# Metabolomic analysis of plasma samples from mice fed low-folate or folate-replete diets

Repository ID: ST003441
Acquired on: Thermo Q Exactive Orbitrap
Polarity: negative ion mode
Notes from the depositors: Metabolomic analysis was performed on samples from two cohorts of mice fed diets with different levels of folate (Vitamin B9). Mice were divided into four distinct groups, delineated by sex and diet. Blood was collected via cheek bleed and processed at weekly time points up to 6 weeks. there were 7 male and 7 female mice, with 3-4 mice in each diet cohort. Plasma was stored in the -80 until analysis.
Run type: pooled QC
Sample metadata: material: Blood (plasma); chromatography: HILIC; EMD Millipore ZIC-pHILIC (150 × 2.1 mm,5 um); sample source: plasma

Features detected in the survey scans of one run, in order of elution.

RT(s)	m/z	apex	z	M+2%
795	320.897	6.0e4	-	-
796	134.973	7.1e4	-	-
799	206.951	5.7e4	-	-
805	389.038	6.4e4	-	-
805	238.871	3.5e4	-	-
806	240.871	4.5e4	-	-
806	162.894	3.6e4	-	-
807	386.034	2.0e5	1	8
807	408.016	3.6e4	-	-
812	265.058	1.7e5	1	-
812	251.063	4.6e4	-	-
812	419.151	4.6e4	-	-
813	185.091	2.4e5	-	-
813	353.179	7.1e4	1	-
815	331.185	6.0e4	1	-
816	269.074	4.5e4	-	-
817	128.997	2.5e5	-	-
817	153.113	2.0e5	-	-
817	203.089	9.5e4	1	18
817	229.081	4.3e4	-	-
818	219.067	7.3e4	-	-
819	181.060	6.0e4	-	-
819	243.082	3.5e4	-	-
821	146.102	2.0e5	-	-
822	80.965	2.8e5	-	-
822	96.009	6.0e4	-	-
822	334.143	4.3e4	-	-
824	115.077	1.8e5	-	-
824	291.056	9.2e4	-	-
824	321.201	4.7e4	-	-
824	287.040	4.2e4	-	-
826	121.030	2.7e5	-	-
827	313.187	3.5e5	1	-
827	143.108	2.7e5	-	-
827	357.028	3.9e4	-	-
827	285.039	3.9e4	-	-
829	319.064	1.3e5	-	-
829	358.881	5.0e4	-	-
830	140.979	7.2e4	-	-
832	204.914	5.8e4	-	-
832	206.950	4.1e4	-	-
834	320.897	4.1e4	-	-
835	228.932	6.6e4	-	-
835	125.900	4.8e4	-	-
836	94.993	7.3e4	-	-
838	80.965	2.6e5	-	-
840	341.193	1.7e5	1	-
842	301.051	1.1e5	-	-
844	315.046	3.7e4	-	-
845	121.030	2.8e5	1	-
845	128.997	2.4e5	-	-
845	213.085	6.1e4	-	-
845	362.149	5.7e4	-	-
845	355.056	3.6e4	-	-
846	138.094	2.8e5	-	-
846	156.078	2.5e5	-	-
846	293.064	1.3e5	1	-
846	385.174	5.5e4	-	-
846	279.069	4.9e4	-	-
847	235.079	2.3e5	1	-
847	391.181	1.5e5	1	-
847	384.193	1.5e5	-	-
847	211.061	8.3e4	-	-
847	295.034	4.1e4	-	-
848	80.965	2.7e5	-	-
848	521.329	1.7e5	1	-
848	229.062	7.8e4	-	-
848	565.295	7.4e4	1	-
848	413.163	4.1e4	-	-
850	347.217	1.6e5	1	-
850	182.110	6.5e4	-	-
850	357.225	5.0e4	-	-
850	695.444	4.0e4	-	-
851	138.094	3.3e5	-	-
851	379.207	2.4e5	1	-
851	174.102	1.3e5	-	-
851	531.337	7.3e4	-	-
851	173.098	5.9e4	-	-
852	253.077	4.7e4	-	-
853	221.155	4.9e4	-	-
853	271.082	4.3e4	-	-
854	205.095	1.2e5	-	-
854	401.189	4.1e4	-	-
856	187.071	6.3e4	-	-
857	125.900	4.1e4	-	-
858	245.088	4.3e4	-	-
862	80.965	2.6e5	-	-
863	121.030	2.6e5	-	-
867	121.030	2.4e5	-	-
868	145.099	2.2e5	-	-
868	887.814	4.2e4	2	-
869	78.959	5.2e4	-	-
873	887.313	5.6e4	-	-
873	187.121	5.1e4	-	-
874	121.030	2.5e5	-	-
875	246.992	4.0e4	-	-
878	125.900	5.0e4	-	-
882	78.959	4.4e4	-	-
884	80.965	2.5e5	-	-
889	121.030	2.5e5	-	-
